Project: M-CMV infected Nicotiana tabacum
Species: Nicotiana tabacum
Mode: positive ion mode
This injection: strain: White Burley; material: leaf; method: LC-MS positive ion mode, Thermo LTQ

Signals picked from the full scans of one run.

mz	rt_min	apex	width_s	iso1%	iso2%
766.9	6.15	9.9e3	4	-	-
913.0	6.15	9.6e3	10	-	-
747.7	6.16	2.1e4	3	-	-
855.8	6.16	1.7e4	4	57	-
912.6	6.16	1.4e4	5	-	-
898.9	6.16	1.3e4	4	-	-
551.7	6.16	1.3e4	3	-	-
303.6	6.16	1.2e4	2	-	-
743.7	6.16	1.2e4	1	-	-
891.7	6.16	1.1e4	3	-	-
822.6	6.16	1.1e4	4	-	-
858.0	6.16	9.5e3	4	-	-
813.0	6.16	9.2e3	2	-	-
681.5	6.16	9.0e3	4	-	-
876.9	6.16	8.8e3	11	-	-
959.9	6.16	8.4e3	10	-	-
910.1	6.16	3.6e4	4	35	-
568.6	6.16	3.1e4	2	47	-
981.2	6.16	2.5e4	8	-	-
791.9	6.16	2.3e4	4	68	-
909.0	6.16	1.9e4	6	-	-
705.9	6.16	1.7e4	6	-	-
889.8	6.16	1.5e4	3	-	-
783.6	6.16	1.4e4	10	-	-
820.7	6.16	1.2e4	9	-	-
663.7	6.16	1.1e4	4	-	-
970.8	6.16	1.1e4	7	-	-
348.3	6.16	1.1e4	6	-	-
653.7	6.16	1.1e4	5	-	-
721.8	6.16	1.1e4	4	-	-
573.5	6.16	1.1e4	2	-	-
599.2	6.16	1.1e4	3	-	-
374.2	6.16	1.0e4	2	-	-
302.4	6.16	9.5e3	8	-	-
933.2	6.16	8.8e3	3	-	-
772.9	6.16	8.8e3	2	-	-
949.8	6.16	8.6e3	5	-	-
982.3	6.17	3.9e4	4	55	-
987.9	6.17	3.7e4	3	67	-
943.9	6.17	2.4e4	6	-	-
698.7	6.17	2.1e4	2	-	-
893.5	6.17	1.5e4	3	-	-
768.6	6.17	1.1e4	2	-	-
916.8	6.17	1.1e4	6	-	-
786.5	6.17	1.1e4	7	-	-
376.3	6.17	1.1e4	8	-	-
924.8	6.17	9.9e3	4	-	-
300.4	6.17	9.6e3	3	-	-
816.7	6.17	8.5e3	9	-	-
615.7	6.18	4.7e4	6	41	-
819.9	6.18	1.2e4	6	-	-
444.3	6.18	1.1e4	5	-	-
915.9	6.18	1.0e4	4	-	-
575.8	6.18	9.8e3	3	58	-
852.5	6.18	9.4e3	4	-	-
961.9	6.18	3.7e4	3	-	-
909.6	6.18	2.6e4	6	74	-
980.1	6.18	2.4e4	7	-	-
698.3	6.18	2.2e4	3	-	-
629.6	6.18	1.4e4	10	-	-
896.9	6.18	1.3e4	7	-	-
997.6	6.18	1.3e4	6	-	-
200.0	6.18	1.2e4	5	-	-
898.5	6.18	1.1e4	4	-	-
721.0	6.18	1.1e4	3	-	-
868.4	6.18	9.8e3	3	-	-
730.4	6.18	9.6e3	3	-	-
683.6	6.19	1.8e4	9	-	-
894.2	6.19	1.1e4	5	-	-
837.8	6.19	1.1e4	8	-	-
921.5	6.19	1.1e4	3	-	-
903.0	6.19	8.6e3	2	-	-
896.6	6.19	8.5e3	4	-	-
640.6	6.20	2.0e4	7	-	-
624.5	6.20	1.2e4	5	-	-
819.5	6.20	9.5e3	6	-	-
192.8	6.20	9.5e3	5	-	-
952.5	6.20	9.0e3	3	-	-
885.7	6.21	4.8e4	9	-	-
639.8	6.21	4.3e4	4	44	-
160.3	6.21	2.1e4	5	-	-
834.1	6.21	2.0e4	5	-	-
883.5	6.21	1.8e4	8	-	-
762.3	6.21	1.8e4	4	-	-
865.7	6.21	1.8e4	9	-	-
833.2	6.21	1.4e4	4	-	-
536.3	6.21	1.3e4	4	-	-
233.3	6.21	1.1e4	3	-	-
239.4	6.21	1.1e4	9	-	-
895.9	6.21	1.0e4	4	-	-
686.4	6.21	9.5e3	6	-	-
837.5	6.21	9.3e3	7	-	-
805.8	6.21	3.8e4	4	76	-
908.6	6.21	2.9e4	3	-	-
887.8	6.21	2.5e4	17	74	-
873.8	6.21	1.9e4	7	-	-
911.7	6.21	1.8e4	6	-	-
808.7	6.21	1.3e4	3	-	-
998.7	6.21	1.3e4	4	67	-
625.7	6.21	1.3e4	6	-	-
192.0	6.21	1.0e4	13	-	-
985.3	6.21	1.0e4	7	82	-
617.8	6.21	9.5e3	5	-	-
971.8	6.21	9.2e3	9	-	-
409.4	6.22	2.5e4	3	-	-
950.5	6.22	1.3e4	6	-	-
812.5	6.22	1.3e4	3	-	-
324.4	6.22	1.3e4	7	-	-
821.8	6.22	1.2e4	8	-	-
796.5	6.22	1.2e4	9	-	-
838.6	6.22	1.1e4	3	-	-
746.3	6.22	9.0e3	7	-	-
665.4	6.22	8.9e3	4	-	-
800.5	6.23	4.5e4	4	51	-
626.2	6.23	3.7e4	4	56	-
628.4	6.23	3.3e4	3	-	-
892.3	6.23	2.4e4	8	66	-
585.7	6.23	2.3e4	3	-	-
429.6	6.23	1.9e4	3	35	-
599.7	6.23	1.8e4	5	62	-
866.5	6.23	1.8e4	10	-	-
187.1	6.23	1.8e4	4	-	-
832.5	6.23	1.6e4	3	-	-
784.5	6.23	1.6e4	7	-	-
462.0	6.23	1.4e4	4	-	-
950.9	6.23	1.4e4	12	-	-
631.7	6.23	1.3e4	6	-	-
890.8	6.23	1.3e4	6	-	-
953.0	6.23	1.3e4	5	69	-
923.6	6.23	1.2e4	10	92	-
825.8	6.23	1.2e4	7	-	-
901.9	6.23	1.1e4	6	-	-
993.6	6.23	1.1e4	3	67	-
936.8	6.23	1.1e4	3	-	-
725.8	6.23	1.0e4	3	-	-
995.8	6.23	1.0e4	3	-	-
729.7	6.23	1.0e4	5	-	-
989.3	6.23	9.7e3	2	69	-
463.1	6.23	9.6e3	3	-	-
913.7	6.23	8.5e3	7	-	-
397.5	6.23	1.5e4	3	28	-
728.6	6.23	1.2e4	6	-	-
921.8	6.23	1.1e4	7	-	-
854.7	6.23	1.1e4	4	-	-
956.9	6.23	1.0e4	6	-	-
757.5	6.23	9.0e3	4	-	-
823.7	6.23	8.8e3	4	-	-
747.8	6.24	4.4e4	3	53	20
773.2	6.25	3.7e4	4	-	-
891.9	6.25	1.7e4	4	-	-
797.6	6.25	1.4e4	3	-	-
949.7	6.25	1.1e4	4	-	-
789.9	6.25	1.1e4	7	-	-
313.4	6.25	8.9e3	8	-	-
872.8	6.26	2.9e4	9	-	-
839.8	6.26	2.5e4	4	-	-
851.1	6.26	1.9e4	6	-	-
893.6	6.26	1.7e4	3	-	-
684.5	6.26	1.6e4	7	-	-
193.0	6.26	1.5e4	11	-	-
923.9	6.26	1.3e4	6	-	-
303.4	6.26	1.2e4	8	-	-
922.7	6.26	1.2e4	11	-	-
861.7	6.26	1.1e4	5	-	-
789.1	6.26	1.1e4	3	-	-
763.6	6.26	1.1e4	9	-	-
584.5	6.26	9.1e3	3	-	-
886.8	6.26	2.9e4	8	-	-
764.0	6.26	2.4e4	3	-	-
703.5	6.26	2.0e4	9	38	-
835.5	6.26	1.9e4	9	-	-
876.9	6.26	1.4e4	3	-	-
756.5	6.26	1.2e4	3	-	-
868.7	6.26	1.1e4	2	-	-
761.8	6.26	1.0e4	3	-	-
953.7	6.26	9.7e3	3	-	-
643.4	6.26	9.0e3	7	-	-
750.9	6.26	8.8e3	6	-	-
681.8	6.26	8.7e3	4	-	-
811.6	6.26	8.6e3	6	-	-
937.8	6.27	2.7e4	3	-	-
802.6	6.27	1.5e4	5	-	-
637.6	6.27	1.5e4	6	-	-
641.9	6.27	1.3e4	7	-	-
815.7	6.27	1.2e4	3	-	-
628.8	6.27	1.2e4	3	-	-
785.6	6.27	1.1e4	8	-	-
659.7	6.27	1.1e4	3	55	-
874.7	6.27	1.0e4	10	64	-
445.4	6.27	1.0e4	4	-	-
902.5	6.27	9.8e3	4	-	-
948.5	6.27	8.9e3	6	-	-
838.5	6.27	8.7e3	4	-	-
187.0	6.28	4.9e4	14	-	-
141.0	6.28	3.3e4	5	-	-
638.5	6.28	2.8e4	4	-	-
906.2	6.28	2.2e4	3	-	-
847.5	6.28	1.9e4	5	-	-
738.6	6.28	1.3e4	3	48	-
642.4	6.28	1.3e4	4	-	-
